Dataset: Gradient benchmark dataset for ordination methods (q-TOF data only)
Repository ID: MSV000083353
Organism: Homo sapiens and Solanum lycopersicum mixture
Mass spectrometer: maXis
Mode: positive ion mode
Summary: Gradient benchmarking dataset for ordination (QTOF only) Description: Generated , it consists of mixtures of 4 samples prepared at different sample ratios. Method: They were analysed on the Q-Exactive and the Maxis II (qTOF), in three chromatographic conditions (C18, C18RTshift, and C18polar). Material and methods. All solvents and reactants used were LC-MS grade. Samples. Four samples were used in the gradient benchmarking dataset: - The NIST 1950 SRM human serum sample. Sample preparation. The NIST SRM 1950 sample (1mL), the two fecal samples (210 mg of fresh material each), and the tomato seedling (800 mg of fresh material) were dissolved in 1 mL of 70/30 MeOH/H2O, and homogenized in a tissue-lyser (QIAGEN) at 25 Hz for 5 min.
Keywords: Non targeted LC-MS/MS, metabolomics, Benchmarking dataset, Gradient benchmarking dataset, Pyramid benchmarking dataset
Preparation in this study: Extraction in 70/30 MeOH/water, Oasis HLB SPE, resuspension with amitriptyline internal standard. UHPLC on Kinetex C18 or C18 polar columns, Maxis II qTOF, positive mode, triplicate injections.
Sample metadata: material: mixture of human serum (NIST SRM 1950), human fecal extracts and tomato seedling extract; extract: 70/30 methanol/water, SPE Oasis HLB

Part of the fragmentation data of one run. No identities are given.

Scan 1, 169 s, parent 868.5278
868.5039	999

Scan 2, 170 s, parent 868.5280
868.5036	999

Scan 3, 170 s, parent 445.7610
128.0687	60
147.1162	25
161.1318	60
255.2120	43
273.2194	80
383.2991	26
398.3417	183
399.3494	50
428.3172	152
429.3174	34
430.3320	999
431.3327	121

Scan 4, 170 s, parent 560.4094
131.0879	62
140.1036	54
149.0934	83
159.1160	52
161.1317	147
237.0253	112
255.2112	66
345.0563	51
363.0604	107
416.3541	143
417.3653	60
457.2105	214
457.7079	119
518.7609	75
527.7664	334
528.2672	115
528.7676	156
536.7527	69
537.2472	57
557.7742	98
558.3007	54
558.3799	999

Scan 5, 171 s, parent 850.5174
850.2352	7
850.4937	999

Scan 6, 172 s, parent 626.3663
476.9932	25
478.9934	37
540.0010	21
541.0093	113
542.0134	35
559.0216	46
622.0255	46
622.9410	23
623.0328	999
624.0342	304

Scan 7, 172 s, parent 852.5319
850.4913	999

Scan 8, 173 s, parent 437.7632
98.0958	999
127.0382	294
288.1173	403
339.2070	343
398.3477	947
416.3489	585

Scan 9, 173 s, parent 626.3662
468.2483	59
476.9963	40
477.9931	31
478.9892	51
479.9882	20
540.0140	37
541.0099	122
542.0093	48
559.0212	31
593.3292	26
622.0314	53
623.0323	999
624.0358	364

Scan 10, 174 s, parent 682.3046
119.0510	22
145.0288	22
147.0441	74
175.0381	51
177.0559	21
179.0700	114
207.0647	293
208.0666	31
221.0808	999
222.0839	100
223.0887	20
623.2147	53
624.2119	28

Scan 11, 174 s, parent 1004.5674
114.0899	173
115.0375	261
133.0497	197
163.0636	249
213.0878	142
229.0679	150
273.2255	437
295.1041	219
316.1426	143
383.1916	240
398.3416	561
416.3532	999
417.3438	185
435.2725	164
436.2819	145
578.3976	259
685.3049	143
714.0967	140
767.2523	155
967.3289	154
986.5256	264
1002.5257	256

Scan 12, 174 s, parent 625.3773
393.9714	32
455.9915	32
468.2495	26
475.9916	37
477.9892	54
540.0065	139
541.0087	38
558.0179	42
622.0291	999
623.0320	298

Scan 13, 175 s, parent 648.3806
89.0568	198
131.0728	149
133.0566	134
133.0855	699
166.0861	204
175.0949	188
177.1110	999
188.1042	176
199.1002	143
201.1236	129
221.1363	480
239.1526	184
275.1204	168
277.0904	147
283.1653	154
309.1941	136
419.2251	231
437.2355	157
523.2687	154
645.3414	287
645.8481	481
646.3605	156

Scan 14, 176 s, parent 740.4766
85.0268	163
102.0550	140
110.0714	105
126.1251	83
127.0401	118
161.1317	238
163.0585	180
173.1366	177
207.0674	96
251.0914	329
253.2049	107
255.2110	999
256.2139	281
273.2243	264
315.0928	115
398.3463	92
597.3289	84
602.0269	101
622.0379	123
722.4418	524
723.4520	171
724.4493	132

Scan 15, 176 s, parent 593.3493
285.1616	28
343.1646	445
344.1725	999
345.1760	197
346.1759	20
468.2503	157
469.2553	140
470.2613	40

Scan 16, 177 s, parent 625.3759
331.9539	21
393.9725	32
413.9749	20
415.9747	22
455.9884	31
468.2505	43
475.9951	32
477.9909	57
540.0062	144
541.0084	43
558.0173	48
593.3336	27
622.0294	999
623.0321	318

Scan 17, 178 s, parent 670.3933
89.0580	332
129.0984	112
133.0855	999
144.0772	204
166.0907	515
177.1148	654
188.0998	184
210.1214	110
221.1368	333
283.1735	330
309.1915	131
375.2000	152
401.1323	190
508.2067	114
602.0200	288
614.3349	124
622.0276	359
623.0293	143
633.2920	159
667.3705	243
667.8690	359
668.3705	244

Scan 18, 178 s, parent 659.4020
87.0437	85
89.0582	378
133.0849	999
134.0896	110
144.0813	140
175.0953	55
177.1122	594
178.1151	177
221.1377	248
265.1674	89
283.1715	204
309.1908	71
331.1748	100
375.2073	72
391.2018	70
393.2084	55
419.2151	63
435.2194	57
551.3005	63
595.3452	51
602.0153	87
613.3436	61

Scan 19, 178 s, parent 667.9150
89.0600	214
133.0839	999
144.0752	404
166.0916	226
175.0959	172
177.0552	133
177.1124	881
188.1064	176
199.0986	191
221.1378	311
243.1223	171
265.1657	204
283.1780	416
287.1471	149
401.1384	211
508.2129	478
524.1835	134
526.2246	151
558.0116	139
595.3189	154
622.0292	960
633.2961	289

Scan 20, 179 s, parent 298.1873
124.0773	145
126.0909	588
134.0961	128
152.0711	583
160.0730	136
166.0861	907
178.0851	443
180.1018	556
197.1081	129
211.1223	537
212.1324	511
213.1377	395
225.1397	472
226.1465	300
227.1520	253
269.1301	166
270.1364	178
271.1415	409
272.1560	386
273.1544	138
285.1596	999
286.1651	288

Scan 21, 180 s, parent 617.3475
148.0715	171
190.0832	575
191.0687	64
191.0879	79
202.0834	708
281.1644	191
313.1490	83
315.1672	501
316.1707	175
323.1719	119
327.1672	343
328.1720	64
367.1631	214
393.9709	103
401.1353	66
415.9717	82
448.2577	110
477.9842	87
492.2465	999
493.2510	356
540.0146	290
558.0139	112

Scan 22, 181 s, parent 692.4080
89.0563	199
133.0845	999
144.0769	284
177.1104	781
188.1038	248
221.1387	470
283.1816	349
287.1418	235
309.1913	230
396.1026	207
398.0942	202
479.2453	202
508.2198	249
540.0067	794
582.0186	257
602.0264	676
603.0272	215
622.0246	436
633.2966	268
689.3823	754
690.3925	232
690.8889	265

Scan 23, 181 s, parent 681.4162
87.0446	59
89.0576	86
133.0848	999
134.0877	90
144.0732	74
146.0916	81
177.1118	928
178.1133	66
199.0934	105
219.1253	68
221.0794	138
221.1380	193
222.1413	65
239.1469	65
283.1777	290
327.1985	76
375.2053	74
391.1945	73
398.1001	112
435.2191	100
507.2805	94
622.0455	66

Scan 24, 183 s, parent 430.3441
91.0520	43
100.0732	170
101.0751	42
107.0863	38
128.0696	999
129.0727	111
140.1075	120
145.1056	39
147.1171	39
156.1014	105
157.1116	38
159.1187	50
161.1315	361
164.0717	49
182.1238	38
185.1293	53
189.1609	42
201.1628	53
255.2087	241
273.2194	277
412.3192	67
413.3069	42

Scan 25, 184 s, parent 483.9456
89.0609	222
133.0848	502
177.1105	999
181.0363	353
189.0445	280
196.0836	277
207.0543	753
218.0985	213
221.1365	215
233.0689	334
251.0811	855
262.1219	246
277.0965	532
283.1774	233
321.1189	256
365.1439	203
375.2054	210
409.1718	222
453.2000	187
463.2690	200
481.2664	170
482.2792	229

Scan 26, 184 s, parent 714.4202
89.0583	326
131.0692	158
133.0850	999
134.0904	233
144.0752	315
166.0923	137
175.0985	133
177.1096	607
221.1413	640
239.1489	243
251.0947	235
265.1650	136
309.2037	148
331.1865	152
347.1688	158
391.1999	141
463.2485	221
569.3140	160
711.3875	402
711.8536	137
711.8927	357
712.4035	160

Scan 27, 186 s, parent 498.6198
89.0583	320
133.0863	842
166.0918	298
177.1119	939
188.1035	277
189.0467	159
196.0822	298
199.0971	181
207.0564	672
210.1147	155
218.0940	244
221.1389	280
225.0692	172
233.0639	252
240.1158	218
251.0809	999
277.0945	835
303.1119	212
321.1202	323
365.1361	224
496.6016	731
496.9340	638

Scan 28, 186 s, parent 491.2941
89.0597	493
131.0681	138
133.0854	732
134.0862	111
144.0768	122
166.0900	99
174.0718	288
177.1104	999
196.0863	199
221.1380	335
240.1084	125
251.0829	155
265.1668	132
283.1777	208
299.2388	105
375.2043	137
391.1966	150
393.2026	181
419.2212	108
435.2129	141
474.3573	312
481.2628	177

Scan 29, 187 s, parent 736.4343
89.0592	335
114.0587	138
131.0711	171
133.0854	999
144.0780	162
175.0920	167
177.1131	851
188.1008	759
221.1402	454
265.1711	167
283.1726	394
391.1933	131
481.2448	136
523.2842	130
622.0225	141
657.3599	132
701.4005	144
733.4046	679
733.8535	180
733.8990	606
734.3922	189

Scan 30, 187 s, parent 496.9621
89.0583	305
133.0851	664
144.0761	150
147.0364	198
163.0279	249
177.1129	679
181.0414	235
196.0866	173
199.0897	226
207.0530	469
210.1183	151
218.1022	213
221.1351	222
225.0600	167
227.1029	152
233.0722	297
251.0820	999
262.1281	183
277.0981	580
283.1774	360
321.1199	285

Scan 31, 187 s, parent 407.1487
258.0332	197
259.0344	21
260.0265	47
285.9764	23
286.0268	999
287.0303	144
288.0245	286
304.0388	24
314.0604	20
318.0520	170
319.0537	36
320.0513	58
337.2040	26
339.2178	36
362.0833	38
364.0935	24

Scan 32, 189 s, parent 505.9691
89.0580	424
107.0863	89
133.0849	999
144.0804	237
166.0881	87
177.1132	722
188.1019	130
199.0922	91
221.1378	359
233.0690	147
251.0806	172
267.1025	98
277.0941	117
283.1740	192
287.1471	94
305.1583	88
331.1695	134
394.2076	100
419.2265	117
435.2238	86
437.2399	112
481.2664	137

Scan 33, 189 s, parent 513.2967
89.0596	192
133.0844	735
144.0814	478
166.0874	340
174.0706	199
177.1127	999
188.1021	347
189.0429	185
196.0857	243
207.0535	479
218.0961	192
221.1342	282
233.0707	369
240.1119	222
251.0806	564
262.1289	188
277.0961	643
283.1758	207
303.1109	237
375.1978	215
511.2750	730
511.6095	938

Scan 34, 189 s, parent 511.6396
89.0596	240
133.0852	999
163.0255	149
174.0701	276
177.1129	747
182.0540	130
196.0849	176
207.0521	285
218.1003	155
221.1360	341
233.0681	192
235.0823	132
251.0433	171
251.0784	385
252.0861	126
261.1231	128
277.0993	362
283.1725	143
321.1234	329
331.1722	234
365.1530	140
481.2626	193

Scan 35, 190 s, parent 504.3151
89.0559	110
133.0851	699
144.0789	181
174.0743	154
175.0977	104
177.1117	999
189.0425	86
195.1210	110
199.0922	81
221.1411	164
251.0767	152
283.1802	220
287.1404	98
288.1417	74
303.1432	109
349.1842	75
375.2035	137
391.1945	103
419.2220	104
437.2356	79
463.2487	105
481.2616	93

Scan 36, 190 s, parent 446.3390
100.0748	54
107.0843	21
121.1007	22
128.0699	59
145.0987	21
161.0941	25
161.1315	73
163.1117	20
253.1923	20
271.2055	79
273.2207	89
325.1563	47
381.2773	27
410.3015	22
428.2633	49
428.3159	999
429.3160	260
430.3293	227
431.3364	28

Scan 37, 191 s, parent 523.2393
107.0487	354
131.0706	109
133.0854	788
144.0770	169
166.0875	197
177.1117	756
188.0700	509
188.0990	106
221.1361	257
233.0673	134
236.1072	645
237.1085	130
251.0807	116
273.1618	121
277.0960	171
283.1696	161
294.1096	999
295.1133	289
375.1922	106
400.1520	465
401.1570	128
479.2527	178

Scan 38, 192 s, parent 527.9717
89.0594	242
133.0843	999
144.0749	277
160.0445	132
166.0901	181
177.1101	558
182.0609	140
188.1037	326
196.0846	245
197.0821	137
210.1173	245
218.1002	196
233.0666	175
240.1109	140
251.0774	373
277.0945	364
283.1670	146
287.1454	133
321.1241	207
525.2878	185
525.9487	526
526.2859	715

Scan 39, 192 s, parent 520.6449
80.0527	104
89.0585	276
133.0840	999
134.0894	107
144.0752	181
166.0885	103
177.1138	768
178.1149	106
188.1005	219
196.0855	199
199.0900	107
207.0555	140
221.1375	138
236.1092	130
243.1207	150
277.0953	238
283.1741	211
287.1492	169
294.1137	213
331.1742	108
375.1995	113
481.2623	126

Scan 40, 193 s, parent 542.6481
102.0704	170
133.0872	615
144.0735	304
166.0885	219
175.0941	150
177.1139	525
178.1076	189
188.1001	432
196.0874	186
207.0572	321
221.1396	398
233.0705	144
251.0817	350
277.0977	268
283.1734	207
309.1858	141
331.1762	200
435.2290	145
479.2356	164
497.2294	138
540.6325	680
540.9622	999

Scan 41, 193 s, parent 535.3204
89.0564	213
131.0681	159
133.0836	999
144.0756	164
152.0585	107
166.0903	148
177.1117	904
188.1043	196
207.0539	113
221.1373	323
243.1161	87
259.1186	86
277.0914	117
283.1747	166
287.1462	91
391.1976	86
393.2118	98
435.2195	85
437.2404	133
479.2494	144
481.2663	110
525.2898	124

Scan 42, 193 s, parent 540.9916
89.0588	203
133.0860	805
134.0867	391
138.0338	255
144.0767	572
174.0707	199
177.1117	999
182.0567	280
188.1040	340
207.0548	346
210.1148	200
221.1375	408
233.0708	219
240.1138	218
251.0814	349
262.1282	210
277.0947	371
283.1785	290
479.2379	197
525.2841	239

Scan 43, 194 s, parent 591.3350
121.0294	43
147.1134	41
163.0364	57
255.1855	510
256.1890	132
283.1422	47
299.1739	999
300.1816	381
301.1630	73
328.1136	43
335.1719	49
409.2262	41
415.0828	40
422.2383	71
423.2475	146
466.2325	64
467.2374	61
576.3904	63

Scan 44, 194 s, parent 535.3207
89.0609	215
131.0719	111
133.0838	999
144.0743	102
166.0898	229
177.1115	668
188.1015	163
193.0654	85
196.0899	89
199.0959	120
221.1373	311
240.1141	87
243.1181	72
251.0788	142
277.0976	119
283.1763	269
309.1959	73
331.1739	120
435.2224	130
437.2466	83
523.2728	109
526.2977	83

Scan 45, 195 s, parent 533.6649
89.0566	254
131.0654	143
133.0853	999
144.0751	158
174.0748	105
177.1122	685
199.0937	141
221.1386	190
239.1472	102
265.1656	87
277.0941	107
287.1433	93
331.1724	190
349.1787	89
391.1893	101
393.2195	95
435.2180	97
437.2385	103
479.2526	130
481.2622	100
523.2386	101
525.2894	83

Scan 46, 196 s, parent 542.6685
89.0573	257
131.0728	87
133.0847	999
134.0879	61
146.0905	59
175.0926	48
177.1116	809
199.0921	70
221.1389	243
239.1471	63
243.1217	54
283.1779	73
287.1432	53
303.1381	48
305.1557	77
347.1660	70
349.1874	115
393.2110	193
419.2308	61
437.2322	162
481.2661	164
525.2888	114

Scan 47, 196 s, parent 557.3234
89.0581	260
133.0849	920
138.0313	195
144.0743	489
166.0898	458
177.1123	999
188.1042	364
199.0929	202
210.1193	254
218.1022	220
221.1396	227
251.0837	498
277.0966	189
283.1757	166
540.9645	153
555.2988	600
555.6381	990

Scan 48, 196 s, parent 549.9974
89.0580	217
133.0853	999
139.0545	94
144.0746	148
166.0902	154
175.0919	132
177.1113	992
178.1164	98
188.1034	198
199.0959	112
221.1374	252
233.0715	101
239.1521	120
265.1623	118
283.1771	261
287.1473	123
298.1660	126
349.1841	104
375.1989	153
422.2454	95
437.2382	117
523.2740	106

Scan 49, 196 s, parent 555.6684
133.0834	999
144.0776	278
166.0889	231
177.1131	903
183.0741	114
188.1032	227
199.0923	152
205.0157	127
207.0558	140
210.1160	144
218.1032	161
221.1363	334
233.0690	170
239.1438	153
240.1095	153
251.0779	298
277.0953	161
283.1798	229
321.1219	116
435.2202	127
525.2866	141

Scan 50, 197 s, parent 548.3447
87.0447	102
89.0584	229
102.0695	177
133.0863	999
134.0881	132
175.0982	82
177.1120	642
178.1123	99
196.0804	85
221.1380	235
239.1480	86
243.1182	82
277.0964	120
283.1782	224
287.1442	81
297.1568	110
298.1656	159
299.1971	97
422.2454	178
437.2362	75
481.2536	77
523.2734	82

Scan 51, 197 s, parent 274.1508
105.0680	109
115.0546	244
122.0681	49
123.0348	67
133.0648	147
143.0462	132
147.0430	254
148.0461	48
151.0914	65
153.0248	75
161.0567	286
171.0457	140
189.0542	999
190.0576	48

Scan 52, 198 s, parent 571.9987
89.0594	214
133.0837	653
144.0767	455
160.0468	147
166.0899	307
177.1115	802
188.1006	485
204.0737	165
210.1185	356
221.1376	223
232.1281	229
251.0806	295
262.1244	196
283.1783	207
419.2280	177
481.2703	161
525.2874	206
569.3076	257
569.9775	765
570.3118	999

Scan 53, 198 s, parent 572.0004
89.0564	350
133.0850	917
144.0777	581
166.0851	358
177.1108	999
188.1013	357
199.0926	224
204.0706	176
207.0531	195
210.1183	169
221.1355	413
251.0803	243
277.0961	186
283.1721	352
321.1245	173
347.1664	163
569.3118	182
569.9787	622
570.3139	745

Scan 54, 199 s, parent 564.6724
89.0579	207
133.0854	999
134.0882	167
144.0775	161
166.0883	205
177.1113	976
188.1064	112
199.0931	240
221.1381	389
243.1187	117
251.0870	118
283.1734	227
287.1464	130
315.1649	92
331.1764	126
349.1838	108
375.1964	92
391.1960	91
422.2417	99
437.2303	108
463.2508	97
481.2589	130

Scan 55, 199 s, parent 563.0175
89.0600	434
102.0667	144
133.0856	999
139.0462	66
144.0766	132
146.1008	63
175.0976	136
177.1118	729
199.0975	69
210.1186	67
221.1412	265
243.1171	83
251.0750	72
283.1766	106
315.1752	204
347.1662	78
375.2085	66
393.2112	93
422.2473	198
479.2477	118
481.2619	81
507.2816	70

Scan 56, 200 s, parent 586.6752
133.0845	883
134.0875	215
144.0789	291
166.0902	896
174.0726	170
177.1112	999
182.0594	171
188.1030	485
196.0856	166
199.0967	174
210.1178	217
221.1385	319
251.0839	297
277.0986	250
283.1723	172
558.0155	427
584.6542	822
584.9924	896

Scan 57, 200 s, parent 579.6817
89.0585	194
133.0853	999
144.0777	207
166.0900	142
175.0990	157
177.1112	882
188.1045	128
196.0867	105
199.0928	84
221.1392	270
239.1485	118
265.1653	93
283.1747	254
287.1499	71
339.2155	74
375.1958	112
393.2123	70
435.2191	73
437.2343	75
479.2354	71
507.2816	72
569.3113	185

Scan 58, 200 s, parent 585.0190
89.0592	253
133.0849	999
144.0774	459
160.0455	171
166.0908	260
177.1124	660
182.0602	147
188.1034	457
196.0861	188
207.0544	122
210.1174	284
221.1386	367
232.1302	247
240.1112	136
277.1019	150
283.1759	216
391.1963	172
558.0096	297

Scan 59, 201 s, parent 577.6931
89.0581	325
133.0859	999
144.0761	184
152.0562	131
166.0883	195
174.0730	80
177.1127	759
178.1138	153
188.1024	100
199.0975	83
221.1374	240
239.1479	93
251.0816	79
255.2128	80
283.1739	162
331.1726	115
349.1815	113
419.2229	122
437.2357	91
481.2616	101
525.2912	103
569.3190	98

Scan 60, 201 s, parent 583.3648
89.0584	271
102.0680	87
117.0895	111
133.0855	999
144.0781	223
160.0450	124
166.0874	96
174.0794	108
177.1134	683
188.1015	137
199.0980	87
207.0546	80
221.1404	184
251.0814	133
265.0807	95
277.0918	85
283.1822	154
287.1435	146
303.1099	83
349.1820	118
558.0131	342
569.3096	141

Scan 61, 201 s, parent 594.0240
133.0844	653
144.0790	184
166.0855	211
174.0715	96
177.1105	447
178.1159	94
188.1038	240
199.0947	103
221.1342	217
243.1191	107
283.1780	166
285.1565	98
299.1744	434
300.1828	999
302.1950	94
331.1784	151
375.1978	117
419.2229	127
425.2665	250
426.2608	115
463.2559	98
481.2573	134

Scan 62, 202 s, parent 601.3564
131.0712	240
133.0853	970
144.0736	459
160.0735	212
166.0924	517
177.1114	999
188.1041	828
210.1169	214
221.1380	254
232.1260	197
254.1428	384
265.1661	192
277.0992	393
283.1740	380
287.1534	223
309.1907	233
337.2053	351
391.2004	229
463.2503	241
599.3292	439
599.6685	593

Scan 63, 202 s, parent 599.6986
89.0588	233
133.0845	999
144.0771	450
166.0917	303
174.0775	135
175.0957	158
177.1130	771
188.1033	394
210.1153	229
218.1032	143
221.1345	347
232.1289	226
251.0831	171
277.0984	156
283.1751	245
287.1469	132
309.1906	160
337.2047	214
391.1928	136
507.2743	138
569.3203	128
595.3348	127
